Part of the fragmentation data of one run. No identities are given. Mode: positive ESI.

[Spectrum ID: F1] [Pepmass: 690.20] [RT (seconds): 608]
peak	mz	rel_int (%)
1	257.117	2
2	283.248	52
3	285.231	100
4	493.443	41
5	510.320	12
6	511.079	97
7	655.413	4
8	672.319	5
9	672.969	4
//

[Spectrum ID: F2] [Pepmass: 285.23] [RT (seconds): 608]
peak	mz	rel_int (%)
1	79.017	3
2	80.908	30
3	85.011	12
4	88.902	8
5	94.926	65
6	97.054	11
7	108.977	41
8	111.030	17
9	116.982	7
10	123.000	40
11	137.072	14
12	149.008	3
13	211.209	48
14	229.215	100
//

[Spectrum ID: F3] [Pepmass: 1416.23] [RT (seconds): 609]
peak	mz	rel_int (%)
1	517.382	3
2	519.413	37
3	535.467	5
4	537.089	30
5	537.738	6
6	681.244	2
7	698.649	5
8	699.273	2
9	714.218	5
10	716.265	100
11	717.858	2
12	723.323	4
//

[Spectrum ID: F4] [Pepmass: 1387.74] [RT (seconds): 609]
peak	mz	rel_int (%)
1	495.360	21
2	697.570	69
3	698.637	23
4	712.378	19
5	714.270	15
6	722.568	40
7	723.740	84
8	875.063	17
9	924.387	38
10	956.641	19
11	1049.229	100
12	1059.282	25
13	1187.873	15
14	1351.140	18
//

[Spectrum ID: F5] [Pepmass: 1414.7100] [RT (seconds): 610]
peak	mz	rel_int (%)
1	519.629	40
2	535.089	29
3	537.281	26
4	709.723	37
5	711.521	100
6	714.237	60
7	715.010	28
8	716.240	51
9	723.473	61
10	726.796	41
11	739.567	41
12	750.289	28
13	1062.673	32
14	1064.039	39
//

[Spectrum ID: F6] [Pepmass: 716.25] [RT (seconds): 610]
peak	mz	rel_int (%)
1	283.223	8
2	285.220	100
3	309.264	39
4	311.237	9
5	518.727	3
6	519.457	35
7	536.029	4
8	537.130	57
9	681.503	8
10	699.165	4
//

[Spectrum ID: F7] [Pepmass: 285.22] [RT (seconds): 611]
peak	mz	rel_int (%)
1	80.886	29
2	82.996	5
3	85.046	9
4	94.962	64
5	97.009	31
6	103.019	12
7	109.036	41
8	111.022	27
9	123.132	46
10	137.053	23
11	151.110	6
12	193.196	10
13	211.193	58
14	229.225	100
//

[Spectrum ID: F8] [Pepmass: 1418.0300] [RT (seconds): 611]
peak	mz	rel_int (%)
1	433.071	4
2	517.364	4
3	519.344	37
4	520.428	11
5	521.477	6
6	537.069	21
7	538.338	30
8	539.223	8
9	698.830	9
10	716.202	100
11	717.291	41
12	718.320	38
13	861.019	4
14	1398.814	3
//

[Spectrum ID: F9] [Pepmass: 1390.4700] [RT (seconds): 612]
peak	mz	rel_int (%)
1	493.432	22
2	511.088	16
3	519.520	27
4	537.072	34
5	672.815	5
6	681.590	2
7	687.994	2
8	690.215	58
9	698.453	5
10	699.263	5
11	716.160	100
12	723.804	2
13	1371.707	2
//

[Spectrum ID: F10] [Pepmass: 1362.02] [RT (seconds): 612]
peak	mz	rel_int (%)
1	572.302	10
2	574.262	10
3	619.264	11
4	659.390	24
5	663.342	100
6	695.422	12
7	696.501	8
8	697.638	20
9	721.655	17
10	807.560	8
11	845.411	13
12	1167.010	13
13	1187.154	14
14	1327.815	11
//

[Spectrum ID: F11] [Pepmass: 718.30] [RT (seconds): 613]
peak	mz	rel_int (%)
1	283.301	6
2	285.256	100
3	286.348	40
4	309.241	24
5	310.255	18
6	311.245	34
7	519.494	10
8	520.474	28
9	521.512	19
10	537.236	30
11	538.277	56
12	539.228	33
13	682.490	8
14	700.110	6
//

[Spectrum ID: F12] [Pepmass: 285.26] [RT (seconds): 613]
peak	mz	rel_int (%)
1	80.978	38
2	83.046	11
3	94.907	91
4	96.015	13
5	96.984	21
6	108.972	47
7	111.064	21
8	123.043	62
9	137.032	26
10	193.201	11
11	211.176	45
12	212.198	15
13	229.244	100
14	230.209	23
//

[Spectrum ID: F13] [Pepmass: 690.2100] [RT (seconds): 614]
peak	mz	rel_int (%)
1	257.280	3
2	283.265	61
3	285.217	100
4	492.894	2
5	493.559	36
6	510.546	30
7	511.216	74
8	655.429	4
9	672.710	8
//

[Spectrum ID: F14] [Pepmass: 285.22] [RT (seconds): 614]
peak	mz	rel_int (%)
1	80.883	29
2	83.004	11
3	84.995	6
4	89.014	5
5	94.956	67
6	96.955	16
7	103.053	13
8	109.052	61
9	110.989	35
10	123.021	52
11	136.998	24
12	193.249	5
13	211.082	47
14	229.221	100
//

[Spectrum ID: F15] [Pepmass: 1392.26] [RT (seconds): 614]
peak	mz	rel_int (%)
1	493.402	21
2	511.015	21
3	519.627	17
4	521.496	39
5	538.713	35
6	539.410	19
7	672.353	17
8	690.247	79
9	691.374	15
10	700.280	15
11	716.059	29
12	717.407	49
13	718.361	100
14	719.659	14
//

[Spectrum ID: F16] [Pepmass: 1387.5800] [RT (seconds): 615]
peak	mz	rel_int (%)
1	517.524	59
2	535.382	27
3	612.380	19
4	671.377	12
5	698.882	11
6	712.664	18
7	714.052	64
8	722.502	44
9	723.511	100
10	924.526	31
11	1035.589	64
12	1043.263	40
13	1155.433	39
14	1313.718	16
//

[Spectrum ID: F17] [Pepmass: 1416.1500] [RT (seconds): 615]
peak	mz	rel_int (%)
1	517.518	3
2	519.437	31
3	521.733	2
4	537.015	25
5	537.736	5
6	681.478	6
7	698.724	8
8	714.130	7
9	715.585	10
10	716.216	100
11	718.067	4
12	1062.932	3
//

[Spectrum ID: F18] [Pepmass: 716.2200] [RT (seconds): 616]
peak	mz	rel_int (%)
1	283.304	22
2	285.242	100
3	309.162	23
4	311.069	6
5	471.025	2
6	517.154	2
7	519.671	30
8	536.982	48
9	537.816	13
10	663.440	3
//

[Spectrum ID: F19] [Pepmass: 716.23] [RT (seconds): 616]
peak	mz	rel_int (%)
1	283.332	9
2	285.209	100
3	309.235	43
4	311.360	8
5	518.628	7
6	519.481	33
7	535.486	5
8	536.181	3
9	537.221	63
10	681.532	7
11	698.529	2
//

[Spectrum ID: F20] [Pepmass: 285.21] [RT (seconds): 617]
peak	mz	rel_int (%)
1	80.960	25
2	83.002	9
3	85.025	8
4	88.968	8
5	94.986	56
6	96.930	18
7	103.035	9
8	108.941	49
9	110.925	21
10	123.083	33
11	137.060	26
12	193.144	6
13	211.087	37
14	229.217	100
//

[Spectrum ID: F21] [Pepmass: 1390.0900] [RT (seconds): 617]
peak	mz	rel_int (%)
1	493.435	26
2	511.016	23
3	517.318	3
4	519.493	37
5	535.241	2
6	536.383	5
7	537.289	41
8	672.545	9
9	681.530	2
10	690.139	50
11	691.409	3
12	698.552	9
13	716.305	100
14	1051.974	2
//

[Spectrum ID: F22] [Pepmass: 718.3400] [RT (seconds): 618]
peak	mz	rel_int (%)
1	283.335	5
2	285.227	100
3	286.252	30
4	309.239	15
5	310.379	17
6	311.276	46
7	520.479	22
8	521.526	33
9	537.195	14
10	538.234	46
11	539.221	71
12	682.550	6
13	683.663	4
14	700.206	6
//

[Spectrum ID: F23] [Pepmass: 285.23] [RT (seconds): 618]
peak	mz	rel_int (%)
1	80.981	31
2	84.983	11
3	95.027	64
4	95.993	11
5	96.901	30
6	103.019	13
7	109.004	57
8	111.020	16
9	123.080	27
10	137.088	15
11	211.244	30
12	212.099	14
13	229.167	100
14	230.101	20
//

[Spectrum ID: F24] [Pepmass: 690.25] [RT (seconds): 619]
peak	mz	rel_int (%)
1	257.298	2
2	283.204	54
3	285.291	100
4	311.330	2
5	493.498	39
6	510.403	16
7	511.211	84
8	655.491	4
9	672.908	7
//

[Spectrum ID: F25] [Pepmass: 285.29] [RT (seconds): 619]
peak	mz	rel_int (%)
1	81.020	17
2	82.999	7
3	84.953	7
4	95.003	57
5	96.945	18
6	102.982	9
7	109.075	44
8	111.011	27
9	117.079	9
10	123.071	33
11	137.108	22
12	193.165	10
13	211.103	56
14	229.130	100
//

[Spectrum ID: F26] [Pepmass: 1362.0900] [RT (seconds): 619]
peak	mz	rel_int (%)
1	509.484	19
2	511.008	32
3	572.435	56
4	659.230	24
5	660.300	58
6	663.405	25
7	672.462	24
8	690.564	23
9	696.433	28
10	698.517	29
11	721.400	100
12	950.163	26
13	1052.750	18
14	1167.250	25
//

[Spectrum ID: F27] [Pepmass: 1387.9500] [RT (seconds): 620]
peak	mz	rel_int (%)
1	510.485	13
2	517.631	73
3	535.281	39
4	690.209	24
5	714.190	100
6	716.215	18
7	723.628	56
8	724.584	49
9	961.119	20
10	1050.144	16
11	1051.062	32
12	1069.016	22
13	1176.558	17
14	1370.990	16
//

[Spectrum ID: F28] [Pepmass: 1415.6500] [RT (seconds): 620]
peak	mz	rel_int (%)
1	517.543	36
2	519.614	28
3	535.322	26
4	536.793	37
5	537.599	17
6	672.732	8
7	698.499	11
8	699.398	9
9	700.616	9
10	713.025	7
11	714.035	16
12	715.450	21
13	716.369	100
14	1305.949	10
//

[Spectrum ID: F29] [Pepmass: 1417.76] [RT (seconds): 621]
peak	mz	rel_int (%)
1	519.452	44
2	520.567	17
3	521.481	13
4	535.549	11
5	537.464	30
6	538.273	20
7	539.421	23
8	563.360	12
9	714.254	23
10	715.086	16
11	716.279	100
12	717.219	53
13	718.133	22
14	719.464	51
//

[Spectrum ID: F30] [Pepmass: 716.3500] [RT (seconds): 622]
peak	mz	rel_int (%)
1	283.184	10
2	285.248	100
3	309.192	46
4	310.215	2
5	311.319	7
6	517.421	3
7	518.481	16
8	519.445	35
9	535.610	9
10	536.486	25
11	537.271	55
12	680.627	3
13	681.560	7
14	699.060	4
//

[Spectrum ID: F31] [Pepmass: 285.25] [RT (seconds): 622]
peak	mz	rel_int (%)
1	80.950	28
2	85.080	5
3	95.039	50
4	96.980	27
5	103.023	12
6	109.050	34
7	111.021	18
8	123.035	46
9	136.980	12
10	151.180	8
11	193.246	5
12	209.143	6
13	211.082	41
14	229.201	100
//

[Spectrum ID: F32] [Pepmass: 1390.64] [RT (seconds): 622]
peak	mz	rel_int (%)
1	493.569	18
2	510.937	18
3	519.545	31
4	535.558	4
5	536.867	16
6	537.477	6
7	655.373	3
8	672.358	4
9	673.176	3
10	690.201	51
11	698.310	4
12	699.128	5
13	714.359	3
14	716.177	100
//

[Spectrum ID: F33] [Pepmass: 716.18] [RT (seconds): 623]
peak	mz	rel_int (%)
1	283.289	20
2	285.323	100
3	309.346	65
4	311.289	25
5	427.317	13
6	446.052	6
7	518.173	3
8	519.476	54
9	536.278	33
10	537.247	42
11	644.535	5
12	681.504	11
//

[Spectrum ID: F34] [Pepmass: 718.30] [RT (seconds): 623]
peak	mz	rel_int (%)
1	285.219	100
2	286.236	39
3	309.216	18
4	310.278	18
5	311.279	43
6	519.482	9
7	520.440	24
8	521.502	19
9	536.723	8
10	537.459	12
11	538.274	50
12	539.225	42
13	682.550	7
14	700.060	6
//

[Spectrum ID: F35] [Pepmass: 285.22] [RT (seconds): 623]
peak	mz	rel_int (%)
1	80.921	29
2	84.963	11
3	95.048	58
4	95.969	8
5	97.006	28
6	102.974	8
7	109.044	46
8	111.044	18
9	123.105	39
10	137.071	28
11	193.161	9
12	211.101	22
13	229.181	100
14	230.194	18
//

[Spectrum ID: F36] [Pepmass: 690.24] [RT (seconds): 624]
peak	mz	rel_int (%)
1	283.185	48
2	285.341	100
3	493.507	34
4	510.335	12
5	511.130	81
6	655.591	4
7	672.733	7
//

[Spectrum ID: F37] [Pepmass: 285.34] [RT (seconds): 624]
peak	mz	rel_int (%)
1	80.928	29
2	82.887	6
3	85.005	8
4	89.034	7
5	94.997	59
6	96.974	27
7	102.988	10
8	109.046	45
9	110.969	32
10	123.079	42
11	137.056	29
12	193.117	9
13	211.187	47
14	229.142	100
//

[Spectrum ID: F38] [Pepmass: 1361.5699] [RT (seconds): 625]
peak	mz	rel_int (%)
1	499.227	29
2	627.275	70
3	659.285	28
4	660.266	71
5	663.399	75
6	695.481	68
7	696.428	41
8	697.568	100
9	698.579	39
10	761.324	42
11	957.875	41
12	1288.788	27
13	1342.920	29
14	1344.721	32
//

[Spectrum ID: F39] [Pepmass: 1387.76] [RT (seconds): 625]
peak	mz	rel_int (%)
1	493.772	15
2	510.958	15
3	517.435	66
4	534.948	25
5	535.569	26
6	537.616	12
7	679.655	11
8	690.154	25
9	698.541	16
10	714.247	94
11	716.328	26
12	723.512	100
13	1034.349	13
14	1282.835	11
//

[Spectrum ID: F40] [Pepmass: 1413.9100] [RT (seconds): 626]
peak	mz	rel_int (%)
1	517.537	89
2	519.540	31
3	535.484	71
4	709.921	21
5	710.682	33
6	711.601	77
7	712.399	37
8	713.764	34
9	714.428	100
10	716.447	85
11	723.505	30
12	724.667	61
13	740.488	29
14	844.933	26
//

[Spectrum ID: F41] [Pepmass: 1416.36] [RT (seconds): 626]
peak	mz	rel_int (%)
1	517.525	34
2	519.030	10
3	519.715	18
4	535.313	31
5	537.496	17
6	697.169	8
7	698.560	7
8	714.175	43
9	715.452	11
10	716.224	100
11	718.251	12
12	719.503	7
13	741.766	6
14	1352.271	10
//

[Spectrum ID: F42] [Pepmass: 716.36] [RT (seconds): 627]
peak	mz	rel_int (%)
1	283.179	10
2	285.184	100
3	309.199	42
4	310.228	3
5	311.318	8
6	517.385	4
7	518.497	18
8	519.471	37
9	535.517	10
10	536.503	31
11	537.310	45
12	681.447	9
13	699.201	3
//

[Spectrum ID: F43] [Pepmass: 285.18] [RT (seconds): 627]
peak	mz	rel_int (%)
1	80.971	24
2	82.939	6
3	85.106	8
4	94.921	51
5	96.962	25
6	103.030	8
7	109.059	38
8	111.054	20
9	123.052	37
10	137.083	21
11	151.098	10
12	193.173	8
13	211.099	46
14	229.240	100
//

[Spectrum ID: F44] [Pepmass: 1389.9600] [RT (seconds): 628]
peak	mz	rel_int (%)
1	493.575	25
2	517.450	12
3	519.574	36
4	537.236	29
5	689.535	8
6	690.179	79
7	698.421	10
8	715.980	100
9	716.888	16
10	717.649	9
11	719.704	9
12	1278.153	8
13	1319.312	11
14	1355.747	10
//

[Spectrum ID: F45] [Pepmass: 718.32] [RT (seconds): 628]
peak	mz	rel_int (%)
1	283.225	4
2	285.183	100
3	286.253	32
4	309.249	21
5	310.357	19
6	311.287	39
7	519.507	7
8	520.506	26
9	521.538	22
10	537.142	15
11	538.208	50
12	539.165	52
13	682.566	5
14	699.962	5
//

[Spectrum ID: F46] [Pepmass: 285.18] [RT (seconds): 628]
peak	mz	rel_int (%)
1	80.918	47
2	85.032	13
3	95.015	96
4	96.929	21
5	102.970	22
6	109.042	62
7	109.957	16
8	111.019	26
9	123.044	46
10	137.003	40
11	211.156	43
12	212.129	19
13	229.181	100
14	230.099	46
//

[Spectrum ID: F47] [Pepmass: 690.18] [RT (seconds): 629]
peak	mz	rel_int (%)
1	283.208	60
2	285.204	96
3	286.340	2
4	493.550	32
5	508.988	4
6	509.663	3
7	511.022	100
8	655.465	3
9	672.571	6
//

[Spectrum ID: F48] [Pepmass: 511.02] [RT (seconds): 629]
peak	mz	rel_int (%)
1	149.156	2
2	209.148	11
3	219.169	3
4	227.061	11
5	229.265	9
6	281.261	3
7	283.326	54
8	284.291	15
9	285.268	83
10	418.417	11
11	474.548	3
12	492.355	49
13	493.521	100
//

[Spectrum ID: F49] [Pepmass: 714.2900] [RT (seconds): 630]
peak	mz	rel_int (%)
1	283.262	12
2	309.315	19
3	443.448	3
4	445.294	2
5	489.167	3
6	517.429	86
7	534.851	12
8	535.520	100
9	641.493	2
10	667.123	2
11	679.285	3
12	696.672	5
13	697.488	5
//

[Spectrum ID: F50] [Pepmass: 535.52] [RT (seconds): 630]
peak	mz	rel_int (%)
1	189.125	3
2	227.270	4
3	255.033	2
4	309.175	3
5	378.724	3
6	421.464	7
7	422.202	4
8	423.222	3
9	425.471	11
10	436.247	6
11	437.264	7
12	443.526	67
13	461.555	38
14	517.419	100
//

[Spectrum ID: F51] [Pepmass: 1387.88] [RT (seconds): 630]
peak	mz	rel_int (%)
1	509.150	13
2	517.555	89
3	519.620	15
4	535.314	59
5	687.980	22
6	690.204	17
7	695.621	10
8	698.209	10
9	714.325	81
10	716.093	27
11	723.605	100
12	724.616	27
13	1049.501	16
14	1108.604	10
//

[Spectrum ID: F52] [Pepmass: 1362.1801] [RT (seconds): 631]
peak	mz	rel_int (%)
1	453.016	35
2	493.384	76
3	508.924	61
4	511.512	49
5	659.759	35
6	663.449	40
7	690.257	96
8	696.647	77
9	697.651	100
10	720.431	41
11	1053.743	38
12	1066.426	52
13	1342.357	36
14	1345.137	43
//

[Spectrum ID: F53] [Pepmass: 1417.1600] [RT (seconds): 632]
peak	mz	rel_int (%)
1	517.483	10
2	519.403	11
3	520.592	11
4	535.512	12
5	536.592	18
6	538.343	14
7	713.682	12
8	714.492	25
9	716.438	54
10	717.299	24
11	719.439	100
12	1043.385	12
13	1379.106	12
14	1408.972	9
//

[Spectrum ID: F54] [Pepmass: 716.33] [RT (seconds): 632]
peak	mz	rel_int (%)
1	283.263	15
2	285.196	100
3	309.343	45
4	310.358	6
5	311.384	9
6	517.498	8
7	518.503	28
8	519.450	36
9	535.376	14
10	536.508	52
11	537.422	44
12	680.611	5
13	681.490	10
14	699.329	4
//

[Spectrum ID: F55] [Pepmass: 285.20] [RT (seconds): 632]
peak	mz	rel_int (%)
1	80.970	26
2	83.042	8
3	84.935	8
4	95.016	66
5	97.058	12
6	102.974	8
7	109.005	43
8	110.949	18
9	117.038	6
10	123.004	29
11	137.122	19
12	151.144	5
13	211.200	36
14	229.257	100
//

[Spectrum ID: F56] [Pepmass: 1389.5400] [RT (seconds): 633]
peak	mz	rel_int (%)
1	491.575	40
2	493.375	79
3	511.143	33
4	519.548	57
5	535.283	22
6	536.811	52
7	537.710	26
8	690.040	100
9	690.746	27
10	714.252	23
11	715.856	96
12	716.541	54
13	724.583	22
14	1371.837	22
//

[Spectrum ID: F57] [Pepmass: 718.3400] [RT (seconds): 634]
peak	mz	rel_int (%)
1	285.274	100
2	286.288	27
3	309.253	18
4	310.285	12
5	311.254	43
6	467.453	5
7	519.494	6
8	520.496	21
9	521.534	21
10	537.167	20
11	538.383	52
12	539.274	30
13	682.485	6
14	699.690	5
//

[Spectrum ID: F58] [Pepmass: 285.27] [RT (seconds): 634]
peak	mz	rel_int (%)
1	80.899	44
2	84.992	13
3	89.024	13
4	94.955	83
5	95.953	12
6	96.976	34
7	109.062	58
8	111.051	20
9	123.060	42
10	137.026	33
11	211.103	59
12	212.255	11
13	229.147	100
14	230.076	19
//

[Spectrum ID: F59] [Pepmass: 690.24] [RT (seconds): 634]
peak	mz	rel_int (%)
1	257.266	3
2	282.280	2
3	283.228	53
4	285.154	100
5	286.294	4
6	492.424	5
7	493.516	32
8	509.150	6
9	509.871	8
10	510.979	100
11	655.576	4
12	672.385	3
13	673.025	4
//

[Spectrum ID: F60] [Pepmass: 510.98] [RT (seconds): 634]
peak	mz	rel_int (%)
1	191.101	9
2	209.122	22
3	211.135	21
4	227.126	9
5	228.273	7
6	281.294	7
7	283.282	77
8	284.305	17
9	285.241	94
10	286.322	9
11	311.230	9
12	418.125	32
13	492.477	100
14	493.503	88
//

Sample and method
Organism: Prochlorococcus marinus
Mass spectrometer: LTQ XL
Preparation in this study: Total lipid extract of culture; LTQ XL mass spectrometry, positive ion mode.
Material: culture cells
Strain: MIT 9215
Extract: total lipid extract
Method: LTQ XL, positive mode
Dataset: Prochlorococcus marinus str. MIT 9215 TLE positive mode
